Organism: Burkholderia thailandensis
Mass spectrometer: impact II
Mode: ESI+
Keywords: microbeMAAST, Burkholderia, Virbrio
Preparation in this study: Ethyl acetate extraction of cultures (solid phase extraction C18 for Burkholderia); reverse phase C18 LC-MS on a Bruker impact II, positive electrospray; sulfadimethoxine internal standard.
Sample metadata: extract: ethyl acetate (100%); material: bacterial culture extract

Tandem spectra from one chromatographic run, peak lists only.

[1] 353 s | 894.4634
872.449:339
872.948:315
873.450:223
894.462:9999

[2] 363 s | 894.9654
466.240:186
872.452:270
872.953:234
873.450:113
873.954:78
885.451:76
885.955:83
886.456:63
894.963:9999

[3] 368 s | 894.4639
466.241:199
579.325:132
678.394:57
872.450:328
872.951:334
873.450:211
873.949:89
885.457:80
885.953:114
886.452:88
894.461:9999

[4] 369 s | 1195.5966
894.461:9999
894.963:9584
895.464:5468
895.966:1902
896.468:580
1195.589:7680

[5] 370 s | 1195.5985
894.461:9643
894.962:9999
895.464:5375
895.964:2015
896.468:605
1195.590:7758

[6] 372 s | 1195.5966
894.463:9662
894.963:9999
895.464:5209
895.965:1682
896.462:440
1195.591:9481

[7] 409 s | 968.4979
613.311:56
945.984:180
946.487:179
946.985:99
958.994:53
959.488:65
959.993:65
968.498:9999

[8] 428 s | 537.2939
70.064:651
116.071:498
122.061:534
134.082:663
167.144:1081
283.130:571
352.112:642
369.141:729
537.290:9999

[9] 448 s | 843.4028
771.416:537
843.400:9999

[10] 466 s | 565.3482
70.064:406
110.071:531
202.086:651
235.120:6757
236.121:754
294.168:9999
295.171:1822

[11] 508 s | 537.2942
121.065:1044
134.081:1065
167.143:488
176.034:846
219.175:1183
277.116:1705
344.185:944
537.291:9999

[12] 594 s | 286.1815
158.059:1131
159.067:1390
160.074:475
162.055:557
172.076:513
175.063:530
184.076:1144
198.091:1024
212.106:347
286.180:9999

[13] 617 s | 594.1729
120.044:1654
132.080:326
160.076:501
272.055:396
300.048:820
317.050:775
318.057:398
319.066:394
334.091:1039
360.069:2658
361.072:562
378.081:3508
379.082:709
431.085:2492
432.089:786
435.102:900
463.110:1053
491.142:862
492.144:384
594.169:9999

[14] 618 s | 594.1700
120.044:1758
160.076:556
272.052:580
300.046:673
317.049:621
360.068:2132
361.070:543
378.080:3664
379.083:699
431.085:1894
435.101:719
448.086:604
463.112:822
491.143:1084
594.167:9999

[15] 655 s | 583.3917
284.201:9999
285.204:1946
300.196:5722
301.199:1077

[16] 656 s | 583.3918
284.201:9999
285.204:1846
300.196:5488
301.200:1048

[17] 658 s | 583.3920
284.201:9999
285.205:1848
300.196:5585
301.199:1067

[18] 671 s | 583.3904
263.162:319
284.202:9999
285.206:2007
300.197:5981
301.200:1011

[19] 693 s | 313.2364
97.065:532
125.059:2379
223.171:1040
313.235:9999

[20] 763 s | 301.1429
144.081:268
172.076:383
173.083:518
198.090:367
301.142:9999

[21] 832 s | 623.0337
125.991:1075
269.939:1150
287.950:839
289.945:1361
290.928:903
292.925:781
311.949:957
329.959:864
331.955:2459
351.962:1486
353.957:996
393.972:3732
395.967:1000
413.978:2366
415.974:1984
455.988:2946
475.996:2698
477.991:3739
540.007:7801
541.008:971
558.019:3090
623.032:9999

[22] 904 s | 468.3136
144.081:253
160.076:249
172.076:643
173.084:1210
174.090:436
176.071:386
184.076:248
186.091:570
198.093:403
200.073:413
202.087:305
228.103:390
242.120:206
282.186:262
300.197:9999
301.200:2021
468.311:4306

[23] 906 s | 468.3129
144.081:231
160.076:248
172.076:544
173.084:1203
174.090:397
176.071:418
186.092:657
198.092:394
200.071:516
202.087:201
212.108:218
214.088:244
228.103:456
242.118:216
282.186:304
300.197:9999
301.200:2235
468.311:4755

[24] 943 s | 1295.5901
637.302:424
638.308:205
659.286:9999
660.290:3430
661.293:595
977.433:1321
977.935:1715
978.435:861
978.935:332
1293.089:363
1293.578:293
1295.582:5390

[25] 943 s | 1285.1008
581.241:1033
582.244:396
637.305:9999
638.307:3574
639.311:688
659.285:7948
660.290:2722
661.291:450
966.443:1561
966.946:1758
967.449:1127
967.951:504
1273.601:4858
1274.605:4108
1275.608:1304
1285.094:2495

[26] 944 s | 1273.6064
581.241:1388
582.245:398
637.304:9999
638.308:3354
639.310:696
1273.598:5039

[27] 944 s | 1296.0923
637.306:332
638.307:217
659.285:9999
659.789:203
660.289:3413
661.292:660
977.433:1506
977.935:1557
978.435:872
978.937:388
1293.080:222
1293.592:318
1294.094:250
1296.083:3047

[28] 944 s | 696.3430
147.117:817
239.047:399
295.109:213
337.024:2130
338.025:220
393.087:3208
394.090:514
469.117:367
525.179:2101
526.181:519
581.242:4509
582.245:1398
637.303:9999
638.305:3462
639.311:588
659.286:3420
660.290:745

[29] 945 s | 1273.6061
581.243:1391
582.245:393
637.305:9999
638.309:3501
639.311:616
1273.601:6059

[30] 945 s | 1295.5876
637.305:425
638.310:237
659.287:9999
659.785:207
660.289:3342
661.294:819
977.433:1522
977.936:1544
978.438:956
978.936:335
1293.604:340
1295.581:5712
